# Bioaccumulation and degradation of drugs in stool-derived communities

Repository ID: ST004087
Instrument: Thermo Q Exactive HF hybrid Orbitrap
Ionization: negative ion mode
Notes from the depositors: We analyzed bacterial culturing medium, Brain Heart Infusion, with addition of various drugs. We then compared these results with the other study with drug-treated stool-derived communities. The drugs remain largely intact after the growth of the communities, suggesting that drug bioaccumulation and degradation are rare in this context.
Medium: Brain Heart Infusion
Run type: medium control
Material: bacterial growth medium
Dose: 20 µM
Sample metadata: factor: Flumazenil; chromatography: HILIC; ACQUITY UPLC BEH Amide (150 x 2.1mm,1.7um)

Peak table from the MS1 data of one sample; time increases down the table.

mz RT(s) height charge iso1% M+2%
335.157 182 6.9e5 1 15 -
294.083 182 6.3e5 1 16 -
260.137 182 5.8e5 - - -
273.157 182 4.8e5 - - -
203.103 182 3.2e5 - - -
652.344 182 2.2e5 1 32 -
473.093 182 2.1e5 - - -
620.218 182 1.8e5 - - -
477.148 182 1.7e5 - - -
373.102 182 1.7e5 - - -
359.169 182 1.7e5 - - -
391.111 182 1.5e5 - - -
301.163 182 6.2e5 1 11 -
395.242 182 3.9e5 1 23 -
405.128 182 2.5e5 1 20 -
616.296 182 1.5e5 - - -
333.060 182 9.1e5 1 11 -
259.141 182 7.6e5 1 11 -
111.008 182 5.5e5 - - -
288.132 182 4.6e5 - - -
589.280 182 2.8e5 2 64 -
287.148 182 2.3e5 - - -
316.115 182 1.4e5 - - -
307.151 183 1.4e6 1 11 -
402.200 183 7.8e5 1 17 -
621.202 183 6.9e5 1 21 -
515.320 183 3.9e5 1 23 -
319.037 183 3.1e5 - - -
361.173 183 3.0e5 - - -
606.075 183 2.0e5 - - -
564.180 183 1.9e5 1 28 -
360.189 183 1.9e5 - - -
549.181 183 4.5e5 1 18 -
389.168 183 2.0e5 - - -
492.159 183 1.8e5 - - -
324.037 184 3.1e5 - - -
388.184 184 2.6e5 - - -
375.152 184 1.7e5 - - -
458.078 184 1.5e5 - - -
338.067 184 1.4e5 - - -
